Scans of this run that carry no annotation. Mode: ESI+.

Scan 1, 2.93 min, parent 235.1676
pk 116.0628 5
pk 125.0139 100
pk 128.0630 6
pk 141.0079 5
pk 144.0921 5
pk 151.0320 10
pk 152.0282 5
pk 154.0782 5
pk 163.0312 11
pk 165.0122 5
pk 179.0605 17
pk 189.0458 6
pk 207.0553 5
pk 220.0866 11

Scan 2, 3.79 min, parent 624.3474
pk 477.9890 5
pk 540.0055 12
pk 558.0167 5
pk 622.0288 100

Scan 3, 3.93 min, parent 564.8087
pk 86.0946 55
pk 159.0899 100
pk 351.2037 65

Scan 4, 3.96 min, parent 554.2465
pk 494.2260 1
pk 500.2155 3
pk 518.2258 6
pk 519.2242 2
pk 536.2340 24
pk 537.2391 6
pk 538.2408 2
pk 554.2455 100

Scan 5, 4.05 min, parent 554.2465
pk 148.0019 1
pk 215.1391 2
pk 227.1727 1
pk 500.2204 2
pk 518.2270 7
pk 519.2322 1
pk 536.2349 29
pk 537.2346 6
pk 538.2356 3
pk 539.2303 2
pk 545.2459 2
pk 554.2462 100

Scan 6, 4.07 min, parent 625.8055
pk 477.9871 6
pk 540.0060 9
pk 541.0099 10
pk 558.0164 5
pk 622.0286 49
pk 623.0319 100
pk 624.0323 17

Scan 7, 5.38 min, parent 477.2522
pk 413.2373 12
pk 431.2455 41
pk 432.2530 10
pk 449.2573 100
pk 450.2599 31
pk 451.2621 5

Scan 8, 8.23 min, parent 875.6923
pk 449.3399 100
pk 450.3413 32
pk 451.3513 6
pk 467.3496 90
pk 468.3542 34

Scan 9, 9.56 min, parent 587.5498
pk 558.0186 12
pk 587.5494 100

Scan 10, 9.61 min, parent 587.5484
pk 558.0185 12
pk 586.0440 3
pk 587.5490 100

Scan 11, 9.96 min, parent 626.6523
pk 190.9005 9
pk 476.9911 5
pk 478.9949 6
pk 540.0073 5
pk 541.0092 15
pk 542.0072 8
pk 559.0184 6
pk 622.0292 5
pk 623.0316 100
pk 624.0348 82
pk 625.0342 14

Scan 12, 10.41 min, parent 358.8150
pk 190.9019 5
pk 203.1440 18
pk 217.1605 6
pk 219.1742 100
pk 220.1786 21
pk 273.2188 11
pk 274.2250 9
pk 343.3018 11

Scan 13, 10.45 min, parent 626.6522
pk 190.9021 11
pk 477.9902 6
pk 478.9914 5
pk 541.0060 12
pk 542.0097 9
pk 559.0198 4
pk 622.0355 9
pk 623.0312 100
pk 624.0342 73
pk 625.0369 8

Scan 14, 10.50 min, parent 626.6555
pk 190.9008 9
pk 394.9717 5
pk 476.9966 4
pk 477.9887 5
pk 478.9874 7
pk 540.0078 5
pk 541.0098 22
pk 542.0118 8
pk 559.0178 6
pk 623.0317 100
pk 624.0347 71
pk 625.0376 9

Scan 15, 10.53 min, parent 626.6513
pk 190.8993 13
pk 331.9531 5
pk 393.9782 4
pk 456.9879 7
pk 477.9947 5
pk 478.9915 5
pk 541.0073 17
pk 559.0163 8
pk 622.0272 4
pk 623.0333 100
pk 624.0344 77
pk 625.0390 6

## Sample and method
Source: Mus musculus
Acquired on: maXis
Preparation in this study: Standard methanol extraction; Bruker maXis Impact, C18 reversed-phase UHPLC, positive-mode LC-MS/MS, 12 min gradient, 5 uL injection.
Study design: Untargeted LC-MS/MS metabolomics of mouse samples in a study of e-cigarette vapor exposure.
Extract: methanol
Method: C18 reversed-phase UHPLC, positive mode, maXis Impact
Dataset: SEED - - E-cig
Accession: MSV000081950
